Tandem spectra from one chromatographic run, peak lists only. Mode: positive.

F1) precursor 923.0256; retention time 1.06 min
250.923 22
301.920 14
321.941 21
339.943 17
433.953 13
439.981 15
453.956 30
454.930 38
543.963 24
545.963 14
565.973 47
655.983 21
657.983 17
677.975 88
789.987 85
790.988 29
808.004 14
923.015 100

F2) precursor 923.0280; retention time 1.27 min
248.920 29
259.948 14
319.938 21
321.933 23
341.931 21
431.940 13
442.007 15
545.962 28
565.955 36
657.965 15
675.993 21
677.980 73
678.969 15
741.651 15
746.206 15
789.983 100
791.969 15
843.975 15

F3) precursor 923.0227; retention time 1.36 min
248.918 13
321.927 50
431.945 14
433.934 13
451.952 20
453.945 22
545.953 23
565.964 47
618.641 12
657.969 24
660.665 12
675.979 16
677.979 60
678.976 34
770.013 12
789.988 64
790.998 14
923.012 100

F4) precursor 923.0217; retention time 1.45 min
299.921 32
321.929 58
341.937 30
342.919 18
433.944 17
453.951 21
454.940 37
545.953 28
565.964 41
566.943 17
588.375 17
657.957 28
675.973 27
677.972 93
678.963 21
789.984 100
791.002 21
923.009 99

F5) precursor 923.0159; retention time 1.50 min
256.961 15
319.932 13
321.928 15
339.944 21
340.920 20
375.079 14
411.920 17
433.936 20
453.944 23
454.956 21
543.943 17
565.960 39
657.947 12
671.739 15
677.987 79
678.977 13
789.982 89
923.011 100

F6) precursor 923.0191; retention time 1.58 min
238.965 12
259.948 22
319.925 21
321.935 24
339.944 19
451.960 21
453.961 20
454.948 13
545.948 19
565.965 39
566.951 14
657.975 13
667.089 15
674.072 12
675.960 15
677.983 66
789.987 75
923.014 100

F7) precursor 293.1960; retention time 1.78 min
123.115 15
128.104 7
145.048 19
162.075 3
184.095 3
193.138 78
194.145 5
202.109 100
203.116 6
211.979 2
228.114 4
284.190 3
293.192 7

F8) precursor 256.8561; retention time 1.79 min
123.120 18
128.105 10
145.050 51
146.053 9
162.077 9
193.141 10
198.922 6
202.109 100
203.115 15
204.125 4
216.926 4
236.945 6
245.143 8

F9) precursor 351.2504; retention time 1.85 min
123.119 37
145.051 11
166.158 10
193.139 81
194.148 12
202.110 100
203.114 18
230.923 9
243.145 10
284.194 15
302.194 43
324.216 23
325.222 9
334.729 29
335.238 11
345.238 34
347.744 11
349.188 14

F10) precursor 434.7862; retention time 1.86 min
123.117 18
128.103 9
145.056 10
166.158 25
193.141 11
202.110 97
203.108 9
234.175 9
245.157 10
284.187 45
285.184 15
324.214 13
328.226 9
334.728 100
335.227 48
335.741 17
385.267 12
402.213 12

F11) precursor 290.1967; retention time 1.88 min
123.119 14
126.056 3
143.095 29
145.050 55
146.058 5
162.078 4
169.099 2
178.899 2
184.144 3
193.140 12
202.109 100
203.115 10
227.139 7
228.130 4
243.144 4
245.150 8
284.189 6
285.186 3

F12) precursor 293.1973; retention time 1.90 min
123.117 27
143.095 52
145.050 46
159.068 13
162.079 7
169.097 11
184.135 22
202.110 100
203.113 8
216.125 55
217.128 8
227.141 16
245.152 22
246.150 5
250.154 7
271.165 7
284.187 14
285.184 9

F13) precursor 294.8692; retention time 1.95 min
123.118 40
128.111 5
143.094 24
145.049 48
159.066 10
162.072 4
184.170 6
193.138 34
202.110 100
203.112 17
216.126 39
217.123 5
227.144 9
228.130 4
243.144 6
245.152 6
284.191 8
293.188 5

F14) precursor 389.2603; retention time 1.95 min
123.116 15
143.092 17
145.047 15
178.121 13
193.136 18
197.144 10
202.108 100
203.107 12
205.131 95
245.147 17
250.154 11
284.186 27
284.692 26
285.185 22
291.190 14
302.194 24
324.231 11
384.730 12

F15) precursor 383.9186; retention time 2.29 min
156.139 7
178.119 16
183.151 11
196.130 3
199.136 7
202.113 4
205.132 100
220.140 2
279.692 2
284.686 5
285.170 3
300.838 3
331.204 3
334.734 3
368.870 3

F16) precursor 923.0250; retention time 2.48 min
321.930 24
327.969 20
341.933 22
433.939 55
451.945 44
453.948 19
523.933 18
543.946 24
545.971 35
565.949 42
657.958 22
677.977 100
678.969 28
698.332 21
710.394 24
716.899 20
789.990 85
791.018 20

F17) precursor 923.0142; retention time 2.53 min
250.895 15
299.929 13
321.921 38
350.968 12
453.971 11
504.255 40
505.280 18
510.271 20
543.953 18
545.953 22
565.969 43
635.954 12
675.987 15
677.978 54
712.655 17
718.060 15
789.991 72
923.010 100

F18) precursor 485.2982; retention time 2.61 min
209.126 20
213.142 8
227.139 12
319.237 21
337.254 41
360.365 8
412.278 100
413.278 38
413.850 8
428.859 8
430.287 18
431.265 11
443.912 10
446.851 7
450.234 10
468.241 13
470.289 36

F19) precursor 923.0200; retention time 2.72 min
229.921 24
319.939 24
321.925 37
333.103 21
339.940 18
341.931 42
431.952 27
454.936 29
466.913 25
545.950 54
565.967 58
675.980 16
677.986 84
678.962 30
789.989 97
791.001 27
807.997 25
923.015 100

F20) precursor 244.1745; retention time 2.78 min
145.047 1
159.069 15
160.072 3
172.079 6
173.083 2
184.077 1
187.125 1
217.016 1
242.156 2
244.171 100

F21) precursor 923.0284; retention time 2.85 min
339.937 12
341.934 14
360.931 19
427.257 17
433.942 22
453.938 18
495.932 17
545.954 18
565.963 47
566.982 12
599.122 17
608.426 18
675.973 17
677.974 53
678.961 28
789.990 91
807.973 11
923.016 100

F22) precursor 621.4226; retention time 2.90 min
301.900 7
307.900 8
335.210 6
342.818 8
348.757 7
368.320 9
380.021 8
416.886 12
425.205 9
437.190 20
502.442 7
619.391 6
621.415 100

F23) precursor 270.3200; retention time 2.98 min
158.190 38
159.072 64
168.079 13
172.073 18
173.085 10
184.078 100
185.085 59
186.091 25
187.095 6
198.094 11
218.994 8

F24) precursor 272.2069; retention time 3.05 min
158.192 3
159.070 9
159.198 1
160.073 1
172.076 3
173.086 1
184.076 2
185.084 2
186.090 1
270.188 16
270.317 28
272.204 100

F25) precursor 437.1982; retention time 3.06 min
123.116 9
137.117 7
145.049 7
193.142 11
202.111 24
203.114 10
245.141 5
260.147 7
284.174 5
302.204 9
324.213 6
339.991 6
345.239 9
364.890 7
368.365 5
402.206 7
435.285 6
437.194 100

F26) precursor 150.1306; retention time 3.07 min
120.078 4
134.100 11
135.105 71
136.107 5
150.130 100

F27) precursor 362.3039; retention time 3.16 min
123.117 24
246.132 7
279.023 9
283.265 67
284.266 21
285.267 7
301.178 30
302.193 33
303.207 14
311.301 8
317.143 37
323.154 7
335.152 81
336.155 14
340.321 100
341.326 42
353.163 66
354.164 8

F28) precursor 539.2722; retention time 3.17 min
123.117 7
193.140 5
261.081 15
262.145 5
279.095 8
296.146 5
297.105 13
317.145 29
318.153 12
320.122 5
335.153 100
336.162 20
337.106 8
353.163 56
354.169 16
395.218 5
483.207 7
539.278 6

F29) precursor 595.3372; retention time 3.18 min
202.107 3
279.095 6
314.160 3
317.143 58
318.144 8
320.182 5
323.153 5
327.177 4
335.155 100
336.156 23
337.155 3
353.166 92
354.169 17
373.225 4
483.206 3
539.276 8
575.192 10
595.330 16

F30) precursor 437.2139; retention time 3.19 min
149.058 4
261.077 3
262.083 3
279.091 10
284.686 2
297.100 7
301.092 3
303.119 3
309.166 3
317.139 68
318.146 10
335.153 100
336.154 20
337.155 4
339.150 2
353.163 67
354.162 16
377.202 4

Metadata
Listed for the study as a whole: unidentified soil organisms, unidentified plant colonizing microorganisms
Acquired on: micrOTOF-Q II
Preparation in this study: Swabs soaked in ethyl acetate used to sample plant surfaces and soil; extracts analysed by LC-MS on a micrOTOF-Q II.
Study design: A tomato plant grown in a garden was swabbed with ethyl acetate soaked swabs at stems, branches, leaves and surrounding soil.
Sample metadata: material: leaf swab; extract: ethyl acetate
Data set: Tomato Plant 3D Swabs with controls
Repository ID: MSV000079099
